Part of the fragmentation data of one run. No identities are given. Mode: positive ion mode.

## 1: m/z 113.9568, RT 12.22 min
#	mz	Relative
1	90.9474	100
2	91.9495	7
3	100.9429	18
4	101.9323	9
5	108.9571	40

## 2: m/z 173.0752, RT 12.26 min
#	mz	Relative
1	105.0331	10
2	113.0359	9
3	118.0366	11
4	125.0591	9
5	126.9932	9
6	132.0031	12
7	136.9343	10
8	137.0901	7
9	161.9843	9
10	173.0759	100

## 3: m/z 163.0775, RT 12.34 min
#	mz	Relative
1	105.0329	75
2	118.9997	6
3	120.0883	11
4	142.0631	6
5	150.0508	8
6	163.0761	100

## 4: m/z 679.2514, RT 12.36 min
#	mz	Relative
1	317.9069	5
2	337.1060	51
3	338.1136	8
4	339.1020	6
5	364.4037	5
6	365.0885	5
7	365.1356	100
8	366.1372	12
9	367.1310	4
10	508.4550	5

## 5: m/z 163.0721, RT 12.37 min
#	mz	Relative
1	105.0107	6
2	105.0334	56
3	113.9624	4
4	116.9732	4
5	117.9793	4
6	124.9856	6
7	133.0043	6
8	139.9829	12
9	161.0878	4
10	163.0751	100

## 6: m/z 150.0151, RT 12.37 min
#	mz	Relative
1	77.0364	8
2	86.9936	8
3	95.0452	7
4	103.0408	5
5	105.0326	100
6	113.9614	5
7	122.0208	9
8	130.1270	8
9	132.0017	13
10	150.0154	19

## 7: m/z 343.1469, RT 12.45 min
#	mz	Relative
1	105.0349	28
2	163.0763	100
3	164.0771	13

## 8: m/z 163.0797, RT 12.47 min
#	mz	Relative
1	105.0325	100
2	112.9631	13
3	117.9836	28
4	143.9989	11

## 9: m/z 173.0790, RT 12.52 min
#	mz	Relative
1	95.0848	8
2	106.0346	7
3	126.9752	9
4	127.9993	7
5	131.9317	11
6	132.0013	6
7	150.0104	10
8	151.9707	6
9	167.9419	9
10	173.0787	100

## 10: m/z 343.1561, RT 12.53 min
#	mz	Relative
1	105.0331	16
2	163.0743	100
3	164.0773	14

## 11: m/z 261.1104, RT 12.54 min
#	mz	Relative
1	105.0350	12
2	136.9285	6
3	170.9442	12
4	175.0260	12
5	184.1077	8
6	203.9436	8
7	220.0583	8
8	261.1126	100

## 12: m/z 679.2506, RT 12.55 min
#	mz	Relative
1	337.1058	39
2	338.1142	10
3	365.1363	100
4	366.1341	32
5	402.7794	5
6	660.0536	5

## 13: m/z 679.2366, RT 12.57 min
#	mz	Relative
1	149.0602	11
2	337.1050	88
3	338.1007	19
4	365.1337	100
5	366.0625	6
6	366.1382	41
7	367.1462	5
8	504.9107	5
9	604.8678	6
10	622.8586	6

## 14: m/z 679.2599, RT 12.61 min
#	mz	Relative
1	337.0550	6
2	337.1037	51
3	338.1077	11
4	365.1360	100
5	366.1390	29
6	367.1405	5
7	453.2649	4

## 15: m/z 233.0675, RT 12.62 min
#	mz	Relative
1	174.8287	22
2	190.9618	21
3	197.0117	100
4	209.0478	45
5	210.9347	28
6	211.0131	20
7	211.9432	28
8	213.9419	22
9	215.0185	30
10	218.0655	41

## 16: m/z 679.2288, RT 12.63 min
#	mz	Relative
1	105.0342	6
2	312.0149	4
3	337.1057	61
4	338.1191	14
5	365.1366	100
6	366.1420	34
7	391.0757	5
8	467.5198	5
9	472.5057	4
10	622.5737	4

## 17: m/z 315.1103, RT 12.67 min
#	mz	Relative
1	105.0328	12
2	149.0594	100
3	150.0637	11

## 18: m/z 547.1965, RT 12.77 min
#	mz	Relative
1	150.0602	6
2	233.0809	8
3	251.8627	5
4	309.8633	5
5	337.1025	100
6	338.1039	28
7	460.9554	6
8	527.0137	10
9	527.4962	6
10	528.0276	6

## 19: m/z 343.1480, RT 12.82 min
#	mz	Relative
1	105.0338	39
2	163.0750	100
3	164.0778	17
4	283.0201	4

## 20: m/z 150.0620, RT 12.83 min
#	mz	Relative
1	82.9049	7
2	89.0593	10
3	105.0338	100
4	107.0401	7
5	107.0832	5
6	109.0211	7
7	132.0054	6
8	140.9542	7
9	146.0303	5
10	150.0628	80

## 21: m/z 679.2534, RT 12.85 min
#	mz	Relative
1	78.8725	5
2	337.1044	51
3	338.1172	10
4	365.1343	100
5	366.1422	17
6	367.1464	4
7	638.0622	6
8	644.5143	5
9	658.1460	4

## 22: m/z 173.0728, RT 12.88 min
#	mz	Relative
1	84.9521	31
2	84.9600	46
3	88.0140	46
4	119.0461	44
5	122.0170	100
6	127.0753	37
7	130.0556	35
8	130.9678	35
9	131.9354	47
10	150.0118	85

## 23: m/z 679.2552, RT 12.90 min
#	mz	Relative
1	337.1076	43
2	338.1007	4
3	365.1363	100
4	366.1370	20
5	367.1510	4

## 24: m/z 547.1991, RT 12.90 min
#	mz	Relative
1	105.0315	11
2	233.0864	11
3	319.9326	7
4	337.1060	100
5	338.1093	17
6	365.1481	10
7	399.0617	6
8	411.9645	7
9	439.0804	9
10	451.0327	6

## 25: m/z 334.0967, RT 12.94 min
#	mz	Relative
1	105.0314	11
2	149.0593	100
3	150.0640	12

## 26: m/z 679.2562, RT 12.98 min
#	mz	Relative
1	223.0589	5
2	337.1062	55
3	338.1091	8
4	364.6860	5
5	365.0537	6
6	365.1336	100
7	366.1414	37
8	391.0782	5
9	466.9911	5
10	619.1841	5

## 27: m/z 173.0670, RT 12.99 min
#	mz	Relative
1	84.9609	26
2	89.0400	19
3	97.0677	24
4	112.9550	18
5	131.9279	19
6	131.9516	22
7	132.0044	34
8	150.0132	100
9	150.9967	18
10	162.0058	22

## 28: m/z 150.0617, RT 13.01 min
#	mz	Relative
1	95.0484	11
2	104.0097	12
3	105.0143	15
4	105.0344	83
5	106.0191	18
6	106.0481	12
7	122.0234	14
8	125.0602	17
9	133.0093	11
10	150.0630	100

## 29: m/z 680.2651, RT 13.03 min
#	mz	Relative
1	337.1038	77
2	338.1100	18
3	365.1349	100
4	366.1397	32
5	367.1576	4
6	410.8059	4
7	478.4553	4

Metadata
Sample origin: Homo sapiens
Mass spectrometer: maXis
Material: feces
Dataset: Danone fermentation study
Repository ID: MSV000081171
